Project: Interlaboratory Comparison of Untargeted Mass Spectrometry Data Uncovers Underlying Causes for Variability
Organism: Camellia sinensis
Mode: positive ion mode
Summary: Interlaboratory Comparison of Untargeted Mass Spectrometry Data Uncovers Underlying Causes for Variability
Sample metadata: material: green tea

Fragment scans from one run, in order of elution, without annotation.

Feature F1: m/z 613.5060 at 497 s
109.1007 : 14 | 241.1902 : 14 | 259.2050 : 26 | 261.2214 : 48 | 333.2442 : 40
335.2580 : 100 | 336.2632 : 19 | 337.2736 : 49 | 503.3766 : 20 | 521.4384 : 23
539.4474 : 14 | 543.4076 : 14 | 595.4717 : 91 | 596.4722 : 38

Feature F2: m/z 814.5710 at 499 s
184.0740 : 100 | 185.0772 : 6 | 313.2814 : 2 | 589.4814 : 2 | 685.4641 : 2
777.5216 : 5 | 778.5320 : 5 | 779.5425 : 2 | 780.5528 : 15 | 781.5580 : 8
782.5502 : 3 | 796.5464 : 14 | 797.5569 : 8 | 798.5537 : 3

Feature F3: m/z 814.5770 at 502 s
184.0738 : 100 | 185.0772 : 9 | 313.2720 : 3 | 685.4683 : 2 | 686.4403 : 2
777.5222 : 8 | 778.5206 : 4 | 778.5554 : 3 | 780.5502 : 15 | 781.5543 : 7
795.5250 : 2 | 796.5469 : 16 | 797.5473 : 8 | 798.5650 : 4

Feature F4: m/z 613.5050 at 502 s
121.0993 : 14 | 135.1179 : 14 | 149.1328 : 14 | 241.1967 : 12 | 259.2054 : 23
261.2183 : 30 | 333.2411 : 37 | 335.2578 : 97 | 336.2568 : 20 | 337.2734 : 36
521.4359 : 16 | 539.4468 : 11 | 595.4708 : 100 | 596.4744 : 28

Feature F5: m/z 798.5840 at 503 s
184.0740 : 100 | 185.0764 : 7 | 280.2825 : 1 | 313.2716 : 1 | 519.2852 : 1
539.3946 : 5 | 540.4005 : 1 | 779.5310 : 2 | 780.5516 : 100 | 781.5574 : 50
782.5168 : 2 | 782.5594 : 14 | 783.5554 : 3 | 784.5806 : 1

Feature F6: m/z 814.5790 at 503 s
184.0740 : 100 | 185.0766 : 6 | 313.2717 : 3 | 589.4804 : 2 | 685.4672 : 1
686.4429 : 1 | 777.5269 : 7 | 778.5261 : 4 | 779.5405 : 2 | 780.5504 : 13
781.5571 : 6 | 796.5485 : 11 | 797.5507 : 5 | 798.5562 : 5

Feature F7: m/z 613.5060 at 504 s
259.1974 : 16 | 259.2126 : 19 | 261.2219 : 43 | 291.2315 : 18 | 333.2362 : 18
335.2578 : 100 | 336.2621 : 17 | 337.2753 : 43 | 521.4382 : 21 | 529.3906 : 15
539.4456 : 17 | 595.4727 : 95 | 596.4734 : 34 | 597.4822 : 19

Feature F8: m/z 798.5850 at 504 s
184.0735 : 92 | 185.0769 : 6 | 186.0771 : 1 | 313.2718 : 1 | 539.3947 : 5
540.4000 : 1 | 780.5536 : 100 | 781.5562 : 51 | 782.5590 : 15 | 783.5676 : 2
784.5864 : 1

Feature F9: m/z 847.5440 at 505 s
184.0741 : 100 | 587.4708 : 65

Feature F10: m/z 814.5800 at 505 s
184.0739 : 100 | 185.0749 : 7 | 259.2063 : 2 | 685.4654 : 2 | 686.4346 : 2
726.4639 : 2 | 777.5240 : 5 | 778.5168 : 3 | 780.5497 : 14 | 781.5572 : 7
795.5301 : 2 | 796.5438 : 16 | 797.5470 : 8 | 798.5428 : 3

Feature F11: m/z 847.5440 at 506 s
184.0731 : 100

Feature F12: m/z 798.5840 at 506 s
184.0737 : 92 | 185.0781 : 5 | 519.2944 : 1 | 539.3987 : 1 | 780.5518 : 100
781.5540 : 49 | 782.5560 : 14 | 783.5628 : 2 | 784.5859 : 1

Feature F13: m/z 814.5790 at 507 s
184.0732 : 100 | 185.0773 : 6 | 313.2740 : 3 | 589.4801 : 2 | 686.4353 : 3
777.5213 : 7 | 778.5385 : 4 | 779.5381 : 1 | 780.5518 : 15 | 781.5546 : 7
795.5314 : 2 | 796.5445 : 14 | 797.5497 : 8 | 798.5486 : 4

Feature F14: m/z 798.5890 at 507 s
184.0737 : 93 | 185.0775 : 5 | 186.0768 : 1 | 779.5314 : 1 | 780.5519 : 100
781.5540 : 50 | 782.5410 : 8 | 782.5732 : 8 | 783.5543 : 2 | 784.5757 : 2

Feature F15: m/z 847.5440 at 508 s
184.0718 : 100 | 313.2726 : 47 | 509.3797 : 55

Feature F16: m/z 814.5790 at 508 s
184.0743 : 100 | 185.0767 : 7 | 313.2726 : 3 | 685.4740 : 1 | 686.4426 : 4
726.4615 : 1 | 778.5386 : 3 | 779.5321 : 1 | 780.5245 : 3 | 780.5546 : 12
781.5527 : 8 | 796.5461 : 17 | 797.5473 : 7 | 798.5568 : 5

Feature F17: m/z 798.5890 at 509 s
184.0740 : 97 | 185.0763 : 5 | 780.5529 : 100 | 781.5574 : 57 | 782.5630 : 12
783.5624 : 3 | 784.5841 : 1

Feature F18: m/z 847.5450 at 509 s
184.0750 : 100 | 313.2745 : 43 | 589.4784 : 33

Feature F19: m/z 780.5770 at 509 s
184.0736 : 100 | 185.0775 : 6 | 186.0764 : 2 | 371.1656 : 1

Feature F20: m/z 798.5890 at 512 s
184.0741 : 99 | 185.0774 : 5 | 186.0786 : 1 | 780.5527 : 100 | 781.5569 : 50
782.5600 : 13 | 783.5720 : 3 | 784.5698 : 1

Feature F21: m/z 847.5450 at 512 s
184.0753 : 100 | 185.0735 : 16 | 313.2744 : 32 | 587.4622 : 36 | 589.4824 : 30

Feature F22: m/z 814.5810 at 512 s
184.0738 : 100 | 185.0768 : 5 | 259.2066 : 1 | 313.2738 : 3 | 686.4488 : 4
687.4368 : 2 | 778.5409 : 1 | 780.5509 : 13 | 781.5477 : 6 | 782.5574 : 2
796.5453 : 12 | 797.5502 : 7 | 798.5609 : 4 | 799.5734 : 2

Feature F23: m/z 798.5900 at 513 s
184.0740 : 94 | 185.0768 : 7 | 186.0792 : 1 | 780.5530 : 100 | 781.5551 : 52
782.5590 : 15 | 783.5624 : 2 | 784.5825 : 2

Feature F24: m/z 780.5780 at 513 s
184.0740 : 100 | 185.0753 : 4 | 186.0785 : 1 | 313.2715 : 2 | 365.2334 : 1
603.4599 : 2 | 621.4722 : 2 | 765.5031 : 1

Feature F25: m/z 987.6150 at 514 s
985.5681 : 100

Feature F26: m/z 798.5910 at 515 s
184.0742 : 91 | 185.0769 : 5 | 186.0780 : 1 | 780.5526 : 100 | 781.5549 : 53
782.5604 : 14 | 783.5567 : 3 | 784.5819 : 2

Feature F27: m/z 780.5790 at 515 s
184.0741 : 100 | 185.0786 : 5 | 313.2762 : 2 | 371.1627 : 1 | 621.4805 : 1
641.4362 : 1 | 699.2732 : 1

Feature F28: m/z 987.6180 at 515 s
985.5674 : 100

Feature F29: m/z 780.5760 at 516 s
184.0744 : 100 | 185.0766 : 5 | 186.0776 : 2 | 313.2726 : 1 | 603.4596 : 1

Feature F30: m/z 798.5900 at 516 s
184.0739 : 98 | 185.0773 : 6 | 780.5517 : 100 | 781.5559 : 50 | 782.5572 : 15
783.5620 : 3

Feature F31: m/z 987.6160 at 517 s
985.5607 : 100

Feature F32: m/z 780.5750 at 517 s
184.0737 : 100 | 185.0754 : 6 | 603.4614 : 2

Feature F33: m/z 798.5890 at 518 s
184.0740 : 97 | 185.0782 : 5 | 186.0795 : 1 | 780.5528 : 100 | 780.6379 : 1
781.5560 : 55 | 782.5593 : 16 | 783.5700 : 3 | 784.5840 : 2

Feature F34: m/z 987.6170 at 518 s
986.5682 : 12 | 986.6398 : 1 | 987.5825 : 100

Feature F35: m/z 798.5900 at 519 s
184.0740 : 96 | 185.0758 : 6 | 186.0782 : 1 | 779.5405 : 1 | 780.5528 : 100
781.5566 : 46 | 782.5576 : 13 | 783.5607 : 3 | 784.5797 : 2

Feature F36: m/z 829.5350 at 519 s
184.0746 : 100 | 535.2890 : 24

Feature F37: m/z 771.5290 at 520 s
184.0741 : 29 | 185.0792 : 3 | 517.4058 : 3 | 591.4402 : 5 | 592.4459 : 3
607.4343 : 2 | 609.4517 : 100 | 610.4556 : 42 | 611.4587 : 11 | 735.4840 : 3
753.4958 : 4 | 754.5376 : 25 | 755.5390 : 12 | 756.5495 : 3

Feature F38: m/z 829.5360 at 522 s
184.0737 : 100 | 535.2868 : 19 | 812.5388 : 21

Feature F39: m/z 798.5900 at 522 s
184.0738 : 93 | 185.0767 : 5 | 186.0797 : 1 | 779.5381 : 1 | 780.5526 : 100
781.5546 : 52 | 782.5574 : 16 | 783.5610 : 2 | 784.5817 : 2

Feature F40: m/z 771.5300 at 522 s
184.0742 : 54 | 185.0775 : 3 | 517.4043 : 2 | 591.4399 : 7 | 592.4402 : 3
609.4509 : 100 | 610.4550 : 47 | 611.4589 : 12 | 612.4646 : 2 | 735.4795 : 3
753.4896 : 4 | 754.5365 : 50 | 755.5410 : 24 | 756.5458 : 5

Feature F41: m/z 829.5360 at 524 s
184.0738 : 62 | 425.2137 : 100 | 426.2167 : 92 | 427.2185 : 29 | 535.2890 : 8
812.5414 : 13 | 813.5407 : 11

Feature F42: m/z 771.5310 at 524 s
184.0743 : 98 | 185.0771 : 6 | 371.1635 : 2 | 425.2160 : 3 | 591.4437 : 6
592.4411 : 2 | 607.4326 : 2 | 609.4525 : 96 | 610.4543 : 42 | 611.4580 : 11
753.4938 : 3 | 754.5375 : 100 | 755.5411 : 48 | 756.5456 : 12

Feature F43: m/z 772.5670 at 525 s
184.0739 : 100 | 185.0762 : 6 | 371.1651 : 4 | 425.2157 : 6 | 426.2180 : 2
591.4391 : 1 | 609.4491 : 24 | 610.4535 : 18 | 611.4594 : 5 | 753.4970 : 1
754.5364 : 98 | 755.5397 : 48 | 756.5441 : 10 | 757.5445 : 1

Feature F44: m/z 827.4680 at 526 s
184.0739 : 1 | 365.1931 : 1 | 425.2146 : 100 | 425.2733 : 2 | 426.2177 : 23
427.2206 : 4

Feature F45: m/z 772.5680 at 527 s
184.0741 : 100 | 185.0772 : 6 | 371.1627 : 2 | 425.2135 : 3 | 609.4511 : 11
610.4543 : 9 | 611.4620 : 2 | 754.5376 : 97 | 755.5403 : 44 | 756.5418 : 12
757.5517 : 2

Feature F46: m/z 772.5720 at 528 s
184.0741 : 100 | 185.0770 : 7 | 609.4471 : 3 | 610.4534 : 2 | 754.5376 : 95
755.5411 : 46 | 756.5456 : 13 | 757.5468 : 3

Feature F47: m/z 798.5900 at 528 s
184.0741 : 100 | 185.0767 : 5 | 186.0762 : 1 | 539.3989 : 2 | 603.4681 : 1
779.5394 : 1 | 780.5531 : 98 | 781.5571 : 50 | 782.5572 : 12 | 783.5635 : 3
784.5834 : 3

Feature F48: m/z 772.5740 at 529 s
184.0741 : 100 | 185.0760 : 6 | 186.0783 : 1 | 609.4573 : 1 | 754.5369 : 100
755.5409 : 48 | 756.5424 : 12 | 757.5500 : 2

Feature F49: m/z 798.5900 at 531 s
184.0739 : 100 | 185.0754 : 5 | 313.2766 : 1 | 539.3973 : 3 | 779.5369 : 1
780.5531 : 99 | 781.5544 : 51 | 782.5580 : 15 | 783.5663 : 3 | 784.5892 : 3

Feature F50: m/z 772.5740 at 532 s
184.0740 : 98 | 185.0774 : 6 | 186.0769 : 1 | 609.4473 : 1 | 613.4448 : 1
754.5375 : 100 | 754.6155 : 1 | 755.5408 : 45 | 756.5428 : 12 | 757.5487 : 3

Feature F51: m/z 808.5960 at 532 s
184.0736 : 100 | 185.0770 : 7 | 650.4364 : 19 | 651.4382 : 5 | 690.4677 : 16
691.4739 : 8 | 754.5334 : 4 | 755.5414 : 2 | 772.5472 : 19 | 773.5490 : 7
790.5566 : 37 | 791.5599 : 21 | 792.5551 : 5 | 794.5305 : 12

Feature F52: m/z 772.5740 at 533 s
184.0740 : 100 | 185.0761 : 5 | 186.0764 : 1 | 609.4520 : 2 | 610.4531 : 1
754.5372 : 97 | 755.5413 : 49 | 756.5425 : 13 | 757.5453 : 2

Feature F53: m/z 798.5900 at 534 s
184.0741 : 100 | 185.0765 : 6 | 539.3946 : 2 | 780.5514 : 95 | 781.5557 : 49
782.5562 : 13 | 783.5698 : 3 | 784.5799 : 3

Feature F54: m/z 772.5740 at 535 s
184.0741 : 99 | 184.1114 : 1 | 185.0771 : 6 | 609.4513 : 2 | 610.4529 : 1
754.5369 : 100 | 755.5413 : 49 | 756.5444 : 13 | 757.5486 : 2

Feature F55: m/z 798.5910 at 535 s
184.0738 : 100 | 185.0774 : 6 | 186.0773 : 1 | 539.3930 : 1 | 780.4604 : 1
780.5512 : 94 | 781.5555 : 46 | 782.5625 : 13 | 783.5692 : 3 | 784.5859 : 3

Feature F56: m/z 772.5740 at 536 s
184.0738 : 100 | 184.1121 : 1 | 185.0771 : 6 | 609.4526 : 2 | 610.4567 : 2
611.4657 : 1 | 754.5374 : 95 | 755.5400 : 49 | 756.5438 : 13 | 757.5410 : 3

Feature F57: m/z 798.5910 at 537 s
184.0737 : 100 | 185.0788 : 6 | 186.0801 : 1 | 780.5527 : 92 | 781.5561 : 47
782.5594 : 12 | 783.5476 : 2 | 783.5803 : 1 | 784.5805 : 4

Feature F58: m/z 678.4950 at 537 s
184.0738 : 100 | 185.0765 : 7 | 186.0793 : 2 | 227.1255 : 3 | 245.1391 : 3
262.2535 : 3 | 313.2736 : 2 | 483.3640 : 2 | 497.3380 : 1 | 661.4623 : 1

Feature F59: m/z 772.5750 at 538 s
184.0741 : 100 | 185.0762 : 6 | 186.0789 : 1 | 609.4533 : 2 | 610.4526 : 3
611.4730 : 2 | 754.5382 : 99 | 755.5396 : 48 | 756.5439 : 12 | 757.5459 : 2

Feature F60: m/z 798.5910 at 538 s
184.0736 : 100 | 185.0775 : 6 | 539.3798 : 1 | 619.4766 : 1 | 743.4488 : 2
780.5519 : 89 | 781.5568 : 45 | 782.5546 : 13 | 783.5615 : 2 | 784.5819 : 4

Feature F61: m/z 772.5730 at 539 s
184.0743 : 100 | 185.0778 : 5 | 609.4537 : 2 | 610.4500 : 2 | 611.4692 : 3
612.4722 : 2 | 754.5385 : 99 | 755.5410 : 50 | 756.5433 : 12 | 757.5496 : 3

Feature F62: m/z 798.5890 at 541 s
184.0736 : 100 | 185.0765 : 7 | 186.0773 : 1 | 539.3849 : 1 | 619.4655 : 1
743.4688 : 1 | 780.5538 : 86 | 781.5557 : 46 | 782.5582 : 12 | 783.5573 : 2
784.5779 : 4

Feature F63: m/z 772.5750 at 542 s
184.0741 : 99 | 184.1114 : 1 | 185.0764 : 6 | 611.4662 : 9 | 612.4708 : 3
754.5376 : 100 | 755.5400 : 50 | 756.5432 : 12 | 757.5474 : 3

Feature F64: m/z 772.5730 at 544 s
184.0740 : 100 | 185.0768 : 6 | 611.4671 : 9 | 612.4690 : 3 | 754.5370 : 97
755.5394 : 51 | 756.5427 : 13 | 757.5465 : 2

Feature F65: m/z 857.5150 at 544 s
184.0711 : 84 | 283.0198 : 56 | 335.2611 : 25 | 441.2994 : 79 | 441.3166 : 28
442.3123 : 28 | 491.3488 : 24 | 631.4374 : 100 | 632.4440 : 45 | 677.4544 : 23
696.6472 : 58 | 798.4873 : 34

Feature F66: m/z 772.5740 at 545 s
184.0735 : 97 | 185.0773 : 7 | 186.0782 : 1 | 611.4647 : 4 | 612.4655 : 2
754.5356 : 100 | 755.5396 : 47 | 756.5438 : 13 | 757.5488 : 3

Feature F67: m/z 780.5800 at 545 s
184.0739 : 100 | 185.0771 : 5 | 186.0823 : 1 | 313.2720 : 1 | 365.1922 : 1

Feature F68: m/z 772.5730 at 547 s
184.0736 : 94 | 185.0766 : 6 | 611.4657 : 4 | 612.4662 : 1 | 754.5362 : 100
755.5400 : 48 | 756.5452 : 13 | 757.5428 : 3

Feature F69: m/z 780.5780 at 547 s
184.0741 : 100 | 185.0762 : 7 | 365.1921 : 1 | 441.2988 : 3

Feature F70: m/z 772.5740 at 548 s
133.0826 : 1 | 184.0737 : 100 | 185.0767 : 6 | 611.4614 : 2 | 754.5355 : 97
755.5386 : 49 | 756.5437 : 12 | 757.5448 : 1

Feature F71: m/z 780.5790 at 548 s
184.0741 : 100 | 185.0775 : 6 | 186.0780 : 1 | 585.4514 : 1 | 721.4779 : 1

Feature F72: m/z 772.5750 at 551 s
184.0738 : 100 | 185.0785 : 7 | 609.4598 : 1 | 611.4609 : 1 | 613.4833 : 1
754.5351 : 99 | 755.5410 : 46 | 756.5394 : 12 | 757.5444 : 2

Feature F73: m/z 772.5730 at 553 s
184.0739 : 95 | 185.0767 : 6 | 609.4514 : 3 | 610.4579 : 2 | 611.4752 : 1
613.4857 : 1 | 754.5379 : 100 | 755.5416 : 45 | 756.5438 : 13 | 757.5355 : 1

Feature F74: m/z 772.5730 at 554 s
184.0739 : 100 | 185.0769 : 7 | 609.4481 : 2 | 610.4454 : 1 | 611.4747 : 1
613.4713 : 2 | 754.5375 : 92 | 755.5399 : 48 | 756.5450 : 12 | 757.5516 : 2

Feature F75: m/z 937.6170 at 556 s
936.5399 : 1 | 937.5844 : 100 | 937.7112 : 1 | 937.7570 : 1

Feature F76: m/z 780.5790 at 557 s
184.0742 : 100 | 185.0783 : 7 | 186.0787 : 1 | 313.2703 : 1 | 597.4838 : 1
601.4410 : 1

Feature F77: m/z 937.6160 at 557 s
936.5486 : 1 | 937.4410 : 1 | 937.4871 : 1 | 937.5856 : 100 | 937.7140 : 1

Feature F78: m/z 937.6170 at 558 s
936.5355 : 1 | 937.5852 : 100

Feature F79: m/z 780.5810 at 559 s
184.0737 : 100 | 185.0767 : 6 | 313.2725 : 1 | 601.4488 : 2 | 602.4516 : 1
721.4800 : 1

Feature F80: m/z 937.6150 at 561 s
611.4685 : 53 | 612.4725 : 100 | 613.4735 : 53

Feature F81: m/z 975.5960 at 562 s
975.5636 : 100 | 975.6577 : 2

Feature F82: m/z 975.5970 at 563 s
974.5554 : 1 | 975.4695 : 1 | 975.5638 : 100 | 975.6573 : 2

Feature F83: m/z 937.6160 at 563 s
611.4656 : 46 | 612.4697 : 100

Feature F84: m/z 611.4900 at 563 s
161.1322 : 18 | 241.1933 : 27 | 259.2050 : 69 | 260.2081 : 20 | 261.2209 : 21
333.2420 : 59 | 334.2461 : 20 | 335.2574 : 100 | 336.2617 : 22 | 337.2712 : 18
519.4193 : 29 | 537.4269 : 22 | 593.4550 : 72 | 594.4594 : 31

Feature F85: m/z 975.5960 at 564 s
974.5397 : 1 | 975.5638 : 100 | 975.6567 : 3

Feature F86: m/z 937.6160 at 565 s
612.4716 : 100 | 613.4708 : 41

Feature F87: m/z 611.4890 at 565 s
147.1179 : 13 | 161.1333 : 17 | 241.1942 : 25 | 259.2056 : 73 | 261.2205 : 22
333.2415 : 61 | 334.2469 : 15 | 335.2572 : 100 | 336.2606 : 21 | 519.4194 : 32
537.4309 : 19 | 592.2581 : 14 | 593.4550 : 71 | 594.4567 : 31

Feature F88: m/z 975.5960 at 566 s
974.5476 : 1 | 975.4782 : 1 | 975.5644 : 100 | 975.6618 : 2

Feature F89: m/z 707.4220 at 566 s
184.0739 : 100

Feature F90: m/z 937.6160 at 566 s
612.4719 : 100

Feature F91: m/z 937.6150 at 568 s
937.4923 : 1 | 937.5837 : 100 | 937.6750 : 3
